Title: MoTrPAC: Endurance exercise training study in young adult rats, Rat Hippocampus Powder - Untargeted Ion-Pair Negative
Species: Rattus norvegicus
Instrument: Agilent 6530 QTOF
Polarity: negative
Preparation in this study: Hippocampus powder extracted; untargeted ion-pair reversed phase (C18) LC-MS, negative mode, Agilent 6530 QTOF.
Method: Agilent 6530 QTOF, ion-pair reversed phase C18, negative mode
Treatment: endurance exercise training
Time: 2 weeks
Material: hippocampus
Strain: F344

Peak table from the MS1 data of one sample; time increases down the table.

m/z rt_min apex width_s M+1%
567.029 13.08 1.2e3 17 -
847.044 13.08 1.0e3 9 -
719.042 13.09 2.1e3 20 -
837.055 13.09 2.1e3 17 -
655.039 13.09 1.8e3 19 -
793.048 13.09 1.8e3 15 -
623.042 13.09 1.7e3 12 -
747.038 13.09 1.6e3 13 -
797.037 13.09 1.3e3 26 -
614.034 13.09 1.3e3 16 -
551.036 13.11 1.8e3 17 -
669.040 13.11 1.6e3 13 -
401.337 13.11 1.6e3 10 -
599.031 13.11 1.4e3 24 -
823.037 13.11 1.4e3 12 -
637.041 13.11 1.4e3 7 -
692.041 13.11 1.1e3 15 -
646.027 13.11 1.1e3 13 -
921.059 13.11 1.0e3 7 -
695.028 13.13 2.0e3 9 -
609.032 13.13 1.7e3 24 -
569.025 13.13 1.7e3 35 -
251.096 13.13 1.5e3 6 -
661.034 13.13 1.4e3 23 -
881.050 13.13 1.3e3 22 -
834.046 13.13 1.2e3 16 -
786.047 13.13 1.1e3 11 -
638.037 13.13 1.1e3 15 -
627.034 13.14 1.9e3 33 -
717.044 13.14 1.8e3 18 67
687.041 13.14 1.7e3 26 -
633.040 13.14 1.7e3 13 -
731.036 13.14 1.6e3 16 -
909.045 13.14 1.3e3 15 -
658.045 13.14 1.3e3 14 -
873.032 13.14 1.3e3 6 -
670.043 13.14 1.1e3 23 -
955.046 13.14 1.0e3 22 -
378.154 13.16 3.6e3 7 -
293.176 13.16 3.4e3 7 -
356.172 13.16 3.4e3 8 -
375.179 13.16 2.5e3 7 -
689.041 13.16 2.0e3 13 -
605.038 13.16 1.7e3 16 -
575.034 13.16 1.6e3 24 -
457.182 13.16 1.5e3 4 -
545.023 13.16 1.4e3 16 -
803.044 13.16 1.3e3 12 -
727.025 13.16 1.3e3 9 -
849.035 13.16 1.3e3 22 -
919.053 13.16 1.2e3 12 -
821.033 13.18 1.9e3 8 -
723.045 13.18 1.9e3 6 -
643.035 13.18 1.8e3 34 61
661.045 13.18 1.6e3 14 64
594.023 13.18 1.3e3 8 -
460.155 13.18 1.2e3 7 -
849.049 13.18 1.2e3 15 -
581.035 13.18 1.1e3 18 -
641.034 13.19 2.0e3 44 -
819.048 13.19 1.6e3 17 -
603.038 13.19 1.4e3 16 -
607.038 13.19 1.4e3 17 -
913.044 13.19 1.3e3 26 -
982.026 13.19 1.0e3 7 -
693.042 13.21 1.9e3 17 -
591.030 13.21 1.8e3 20 -
685.045 13.21 1.8e3 11 -
619.036 13.21 1.7e3 12 -
801.044 13.21 1.7e3 5 -
953.045 13.21 1.5e3 21 -
563.031 13.21 1.5e3 18 -
390.001 13.21 1.4e3 11 -
895.047 13.21 1.4e3 11 -
573.028 13.21 1.2e3 45 -
951.064 13.21 1.1e3 16 -
915.039 13.21 1.1e3 10 -
791.035 13.23 2.1e3 17 -
803.035 13.23 1.7e3 20 -
554.008 13.23 1.5e3 75 -
708.037 13.23 1.3e3 8 -
927.058 13.23 1.2e3 13 -
660.040 13.23 1.2e3 24 -
813.047 13.24 1.7e3 16 -
853.039 13.24 1.7e3 9 -
597.025 13.24 1.5e3 8 -
579.032 13.24 1.5e3 22 -
535.018 13.24 1.5e3 5 -
561.024 13.24 1.3e3 30 -
716.045 13.24 1.1e3 19 -
850.047 13.24 1.0e3 11 -
699.033 13.26 2.3e3 8 -
551.028 13.26 2.2e3 56 -
583.034 13.26 2.2e3 24 -
891.045 13.26 1.2e3 20 -
901.045 13.26 1.1e3 17 -
811.039 13.27 1.7e3 7 -
567.022 13.27 1.6e3 25 -
911.061 13.27 1.5e3 9 -
549.025 13.27 1.1e3 24 -
673.042 13.29 2.1e3 33 -
869.046 13.29 1.7e3 17 -
819.037 13.29 1.7e3 8 -
841.041 13.29 1.6e3 19 -
903.055 13.29 1.4e3 13 -
790.051 13.29 1.3e3 10 -
519.022 13.29 1.1e3 34 -
728.036 13.29 1.1e3 26 -
767.038 13.31 1.8e3 12 -
875.047 13.31 1.7e3 28 -
905.048 13.31 1.3e3 12 47
696.049 13.31 1.3e3 6 -
553.028 13.31 1.2e3 16 -
744.048 13.31 1.2e3 11 -
613.029 13.32 2.0e3 34 48
893.062 13.32 1.3e3 5 -
830.048 13.32 1.1e3 15 -
794.042 13.32 1.0e3 11 -
523.008 13.32 1.0e3 11 -
659.035 13.34 2.2e3 21 -
761.034 13.34 1.9e3 20 -
883.057 13.34 1.8e3 43 -
667.042 13.34 1.8e3 7 -
857.056 13.34 1.6e3 7 -
947.064 13.34 1.3e3 11 -
712.044 13.34 1.2e3 8 -
660.025 13.34 1.1e3 8 -
525.019 13.34 1.0e3 10 -
755.043 13.36 2.4e3 20 -
645.029 13.36 2.2e3 46 -
593.027 13.36 2.1e3 49 -
611.028 13.36 2.0e3 20 -
681.037 13.36 1.8e3 25 -
768.038 13.36 1.4e3 7 -
985.015 13.36 1.2e3 6 -
945.069 13.36 1.1e3 10 -
545.020 13.36 1.0e3 19 -
847.051 13.37 2.5e3 48 -
727.041 13.37 2.5e3 7 -
723.047 13.37 2.3e3 7 -
793.039 13.37 2.1e3 22 -
619.027 13.37 1.9e3 33 -
587.020 13.37 1.9e3 55 -
621.038 13.37 1.7e3 6 -
919.066 13.37 1.7e3 8 50
609.032 13.37 1.5e3 5 -
754.037 13.37 1.3e3 11 -
724.037 13.37 1.3e3 12 -
714.043 13.37 1.2e3 16 -
753.046 13.39 2.7e3 47 -
679.041 13.39 2.2e3 35 -
811.046 13.39 2.0e3 9 -
603.026 13.39 1.8e3 22 -
664.032 13.39 1.4e3 6 -
923.055 13.39 1.4e3 32 -
537.019 13.39 1.2e3 42 -
545.031 13.39 1.1e3 13 -
539.018 13.39 1.1e3 6 -
665.032 13.41 2.6e3 36 49
839.040 13.41 2.4e3 22 -
685.035 13.41 2.1e3 52 -
639.037 13.41 1.7e3 22 -
716.039 13.41 1.4e3 5 -
634.036 13.41 1.4e3 18 -
607.038 13.41 1.4e3 9 -
674.052 13.41 1.3e3 12 -
630.031 13.41 1.1e3 14 -
858.058 13.41 1.1e3 6 -
616.034 13.41 1.1e3 19 -
854.043 13.41 1.1e3 20 -
961.060 13.41 1.1e3 7 -
651.031 13.42 2.8e3 25 -
703.035 13.42 2.4e3 43 -
675.037 13.42 2.4e3 40 -
693.043 13.42 2.2e3 7 -
742.044 13.42 2.0e3 12 -
845.049 13.42 2.0e3 18 -
653.041 13.42 1.9e3 36 -
871.048 13.42 1.8e3 24 -
449.152 13.42 1.7e3 5 -
760.043 13.42 1.7e3 21 -
698.036 13.42 1.6e3 6 -
826.030 13.42 1.5e3 16 -
577.031 13.42 1.5e3 29 -
756.039 13.42 1.4e3 18 -
547.022 13.42 1.3e3 10 -
565.026 13.42 1.3e3 11 -
702.047 13.42 1.3e3 12 -
644.029 13.42 1.2e3 12 -
511.023 13.42 1.2e3 6 -
973.071 13.42 1.1e3 14 -
467.287 13.42 1.1e3 8 -
757.042 13.44 3.1e3 40 -
781.048 13.44 2.5e3 33 65
817.052 13.44 2.5e3 31 -
819.048 13.44 2.5e3 37 -
705.040 13.44 2.4e3 35 -
843.048 13.44 2.3e3 44 -
873.054 13.44 2.1e3 27 -
613.024 13.44 2.1e3 27 -
901.063 13.44 2.0e3 17 -
671.043 13.44 1.9e3 20 -
617.021 13.44 1.7e3 21 -
891.069 13.44 1.7e3 6 -
690.045 13.44 1.7e3 30 -
621.025 13.44 1.7e3 29 -
899.051 13.44 1.6e3 16 -
654.046 13.44 1.6e3 13 -
850.051 13.44 1.5e3 7 -
632.038 13.44 1.3e3 15 -
818.042 13.44 1.1e3 9 -
390.000 13.44 1.0e3 6 -
805.048 13.46 3.0e3 17 -
709.037 13.46 2.6e3 51 -
699.042 13.46 2.3e3 15 -
889.058 13.46 1.9e3 14 -
905.051 13.46 1.9e3 9 -
458.240 13.46 1.7e3 8 -
692.044 13.46 1.6e3 24 -
748.034 13.46 1.5e3 5 -
573.016 13.46 1.5e3 17 -
941.060 13.46 1.4e3 20 -
646.039 13.46 1.3e3 14 -
810.046 13.46 1.3e3 25 -
862.072 13.46 1.2e3 7 -
982.028 13.46 1.2e3 17 -
975.066 13.46 1.1e3 23 -
640.046 13.46 1.0e3 12 -
555.354 13.47 2.7e3 7 51
697.042 13.47 2.4e3 23 -
859.048 13.47 2.2e3 25 -
813.051 13.47 2.2e3 13 -
863.066 13.47 2.0e3 7 -
861.055 13.47 1.9e3 21 -
615.028 13.47 1.8e3 29 -
897.055 13.47 1.6e3 25 -
734.039 13.47 1.5e3 7 -
682.035 13.47 1.4e3 31 -
927.051 13.47 1.3e3 13 63
766.047 13.47 1.3e3 10 -
931.066 13.47 1.3e3 33 -
648.043 13.47 1.3e3 8 -
903.071 13.47 1.2e3 10 -
943.075 13.47 1.1e3 25 -
880.056 13.47 1.0e3 10 -
807.046 13.49 2.6e3 38 -
707.035 13.49 2.6e3 40 -
811.052 13.49 2.4e3 28 -
797.052 13.49 2.2e3 35 -
863.053 13.49 2.0e3 32 -
599.023 13.49 1.8e3 11 -
595.030 13.49 1.8e3 32 -
895.056 13.49 1.7e3 12 -
913.073 13.49 1.6e3 7 -
772.042 13.49 1.5e3 5 -
792.042 13.49 1.5e3 19 -
947.058 13.49 1.4e3 13 -
732.039 13.49 1.3e3 11 -
939.057 13.49 1.3e3 13 -
596.010 13.49 1.2e3 16 -
937.061 13.49 1.2e3 19 -
912.087 13.49 1.1e3 8 -
933.062 13.49 1.1e3 12 -
793.048 13.51 2.8e3 43 -
737.045 13.51 2.8e3 24 -
601.029 13.51 2.1e3 43 -
631.033 13.51 2.0e3 27 -
887.052 13.51 1.8e3 32 -
712.036 13.51 1.6e3 17 -
668.036 13.51 1.6e3 7 -
623.022 13.51 1.6e3 9 -
733.042 13.52 2.6e3 38 -
699.027 13.52 2.5e3 21 -
871.060 13.52 2.0e3 19 -
881.057 13.52 1.9e3 35 -
909.061 13.52 1.8e3 25 -
838.059 13.52 1.7e3 48 -
680.045 13.52 1.5e3 11 -
571.017 13.52 1.4e3 27 -
917.069 13.52 1.4e3 20 -
660.049 13.52 1.1e3 10 -
661.034 13.54 2.7e3 11 51
823.046 13.54 2.7e3 20 -
755.050 13.54 2.6e3 19 -
815.048 13.54 2.5e3 48 -
763.044 13.54 2.4e3 24 -
633.032 13.54 2.1e3 28 -
754.058 13.54 1.8e3 8 -
722.046 13.54 1.7e3 29 -
636.014 13.54 1.7e3 16 -
706.035 13.54 1.7e3 23 -
626.033 13.54 1.4e3 14 -
941.072 13.54 1.3e3 28 -
860.058 13.54 1.3e3 8 -
898.056 13.54 1.2e3 18 -
929.072 13.54 1.1e3 7 -
751.039 13.56 3.4e3 33 -
759.041 13.56 3.1e3 38 -
669.023 13.56 3.0e3 25 -
777.043 13.56 2.9e3 47 -
743.039 13.56 2.9e3 23 -
805.043 13.56 2.6e3 26 -
755.042 13.56 2.3e3 14 -
689.036 13.56 2.3e3 35 -
472.004 13.56 2.2e3 7 -
849.057 13.56 2.1e3 26 -
875.063 13.56 1.8e3 27 74
569.019 13.56 1.7e3 13 -
728.045 13.56 1.6e3 33 -
828.056 13.56 1.6e3 32 -
768.046 13.56 1.6e3 43 -
694.047 13.56 1.4e3 14 -
903.056 13.56 1.3e3 23 -
913.053 13.56 1.2e3 8 -
565.018 13.56 1.1e3 13 -
954.057 13.56 1.1e3 15 -
779.046 13.57 3.1e3 38 -
725.040 13.57 2.9e3 36 -
717.037 13.57 2.9e3 20 -
771.046 13.57 2.8e3 45 -
683.033 13.57 2.7e3 45 54
801.050 13.57 2.5e3 43 69
869.059 13.57 2.4e3 42 -
687.024 13.57 2.2e3 7 -
831.055 13.57 2.1e3 45 -
770.056 13.57 2.0e3 8 -
617.087 13.57 1.9e3 10 -
893.058 13.57 1.7e3 20 -
667.031 13.57 1.7e3 10 -
826.040 13.57 1.7e3 9 -
641.026 13.57 1.6e3 16 -
830.058 13.57 1.6e3 13 -
907.066 13.57 1.6e3 33 -
607.026 13.57 1.6e3 17 -
674.043 13.57 1.6e3 15 -
915.064 13.57 1.6e3 19 -
704.056 13.57 1.4e3 6 -
672.044 13.57 1.4e3 26 -
864.062 13.57 1.3e3 12 -
658.039 13.57 1.2e3 17 -
945.075 13.57 1.2e3 18 -
729.041 13.59 3.2e3 30 58
775.046 13.59 2.9e3 47 -
787.046 13.59 2.9e3 44 69
803.045 13.59 2.8e3 40 -
821.051 13.59 2.6e3 41 -
835.050 13.59 2.5e3 36 -
719.033 13.59 2.5e3 8 -
843.059 13.59 2.5e3 13 -
673.031 13.59 2.5e3 10 -
825.050 13.59 2.5e3 39 -
510.128 13.59 2.1e3 5 -
857.057 13.59 2.0e3 30 74
806.059 13.59 2.0e3 25 -
740.050 13.59 1.9e3 22 -
655.029 13.59 1.9e3 15 -
532.112 13.59 1.7e3 8 -
899.063 13.59 1.7e3 18 -
808.043 13.59 1.7e3 12 -
866.062 13.59 1.6e3 15 -
935.061 13.59 1.6e3 15 51
628.036 13.59 1.6e3 11 -
698.035 13.59 1.5e3 25 -
609.025 13.59 1.5e3 16 -
921.060 13.59 1.5e3 5 -
872.044 13.59 1.4e3 11 -
100.934 13.59 1.1e3 10 -
809.044 13.61 3.3e3 38 50
721.040 13.61 2.9e3 34 -
727.034 13.61 2.9e3 25 -
749.041 13.61 2.8e3 31 -
713.032 13.61 2.5e3 60 -
781.040 13.61 2.5e3 18 67
679.030 13.61 2.5e3 18 -
833.056 13.61 2.5e3 37 -
837.050 13.61 2.4e3 39 -
449.150 13.61 2.4e3 7 -
861.050 13.61 2.3e3 10 -
661.022 13.61 2.2e3 8 -
653.025 13.61 2.1e3 29 -
647.030 13.61 2.1e3 37 -
879.056 13.61 2.1e3 37 -
702.056 13.61 2.0e3 6 -
736.046 13.61 1.7e3 35 -
708.038 13.61 1.6e3 29 -
814.057 13.61 1.6e3 22 -
635.024 13.61 1.6e3 15 -
812.052 13.61 1.5e3 17 -
846.052 13.61 1.4e3 6 -
878.058 13.61 1.4e3 11 -
905.066 13.61 1.3e3 11 -
890.056 13.61 1.2e3 10 -
711.037 13.62 3.1e3 34 -
677.036 13.62 2.6e3 48 -
813.042 13.62 2.4e3 13 -
827.052 13.62 2.4e3 33 -
702.041 13.62 1.8e3 21 -
664.029 13.62 1.8e3 6 -
774.048 13.62 1.7e3 24 -
764.047 13.62 1.6e3 20 -
